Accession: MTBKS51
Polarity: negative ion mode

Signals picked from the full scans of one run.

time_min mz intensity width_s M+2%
0.08 137.010 5.1e1 13 -
0.28 137.007 4.6e1 7 -
0.67 137.006 4.2e1 2 -
0.71 402.917 2.4e2 4 -
0.71 273.960 2.2e2 4 -
0.71 501.921 1.7e2 2 -
0.71 387.939 9.3e1 3 -
0.71 617.898 5.2e1 3 -
0.72 272.957 5.8e2 4 -
0.72 288.936 3.9e2 4 20
0.72 114.987 2.8e2 5 -
0.72 500.915 2.5e2 4 -
0.72 516.895 2.3e2 3 56
0.72 174.955 2.1e2 5 -
0.72 274.957 2.0e2 4 -
0.72 502.918 2.0e2 3 -
0.72 386.941 1.8e2 4 -
0.72 532.873 1.1e2 3 -
0.72 503.910 1.1e2 3 -
0.72 630.872 1.0e2 3 -
0.72 615.898 5.7e1 3 -
0.72 762.824 4.5e1 3 -
0.73 616.896 7.9e1 4 -
0.73 631.876 6.8e1 3 -
0.73 746.854 6.1e1 3 -
0.73 115.990 5.9e1 5 -
0.76 158.976 6.7e2 6 19
0.76 242.939 6.6e2 2 -
0.76 326.901 4.9e2 2 -
0.76 410.861 4.1e2 2 -
0.76 748.831 5.1e1 5 -
0.77 466.926 9.5e1 2 -
0.77 718.825 7.8e1 3 -
0.77 145.930 6.3e1 2 -
0.78 296.879 1.3e3 3 -
0.78 548.763 9.3e2 3 -
0.78 464.803 8.6e2 3 -
0.78 632.723 7.5e2 3 -
0.78 716.687 6.8e2 2 -
0.78 800.647 6.3e2 2 -
0.78 884.608 4.6e2 2 -
0.78 886.615 4.4e2 2 -
0.78 718.685 4.4e2 3 -
0.78 634.725 4.3e2 2 -
0.78 466.804 3.9e2 3 -
0.78 968.570 3.6e2 2 -
0.78 382.842 3.5e2 3 -
0.78 1052.530 3.3e2 2 -
0.78 1220.460 2.2e2 4 -
0.78 1474.351 1.9e2 2 -
0.78 112.985 1.7e2 3 -
0.78 720.683 1.3e2 2 -
0.78 1137.489 1.2e2 2 -
0.78 1388.381 1.1e2 3 -
0.78 214.920 9.1e1 3 -
0.79 380.843 9.6e2 3 -
0.79 212.920 4.5e2 3 -
0.79 298.879 3.6e2 4 -
0.80 806.603 9.0e2 2 -
0.80 638.681 5.8e2 2 -
0.80 554.722 4.6e2 2 -
0.80 640.681 3.3e2 2 -
0.80 1058.491 3.0e2 2 -
0.80 556.721 2.5e2 2 -
0.80 1144.457 2.3e2 3 -
0.80 982.493 2.2e2 2 -
0.80 894.566 2.0e2 3 -
0.80 128.957 2.7e3 4 -
0.80 470.761 6.2e2 3 -
0.80 812.569 4.4e2 3 -
0.80 728.606 4.3e2 2 -
0.80 130.958 2.5e2 4 -
0.80 388.799 2.2e2 2 -
0.81 760.607 5.0e2 2 -
0.81 257.066 2.4e2 3 -
0.81 131.082 2.0e2 5 -
0.82 173.102 6.9e2 2 -
0.82 104.034 6.5e2 2 -
0.82 882.550 5.8e1 4 -
0.83 131.044 9.1e2 2 -
0.83 333.060 1.9e2 5 -
0.83 113.035 1.1e2 2 -
0.85 162.937 1.9e3 2 -
0.85 245.042 3.7e2 4 -
0.85 504.763 1.9e2 3 -
0.85 164.939 1.8e2 2 -
0.85 640.693 1.5e2 3 -
0.85 197.917 2.8e2 2 -
0.85 434.806 1.6e2 2 -
0.86 102.055 5.7e1 3 -
0.87 107.993 6.1e1 5 -
0.88 353.091 9.2e1 3 -
0.89 603.003 1.1e2 6 -
0.89 350.817 4.6e1 3 -
0.89 354.082 3.9e1 3 -
0.90 135.029 6.8e1 6 -
0.91 316.742 2.0e2 3 -
0.91 126.907 6.3e1 5 -
0.92 565.044 4.6e2 14 -
0.92 368.823 1.0e2 4 -
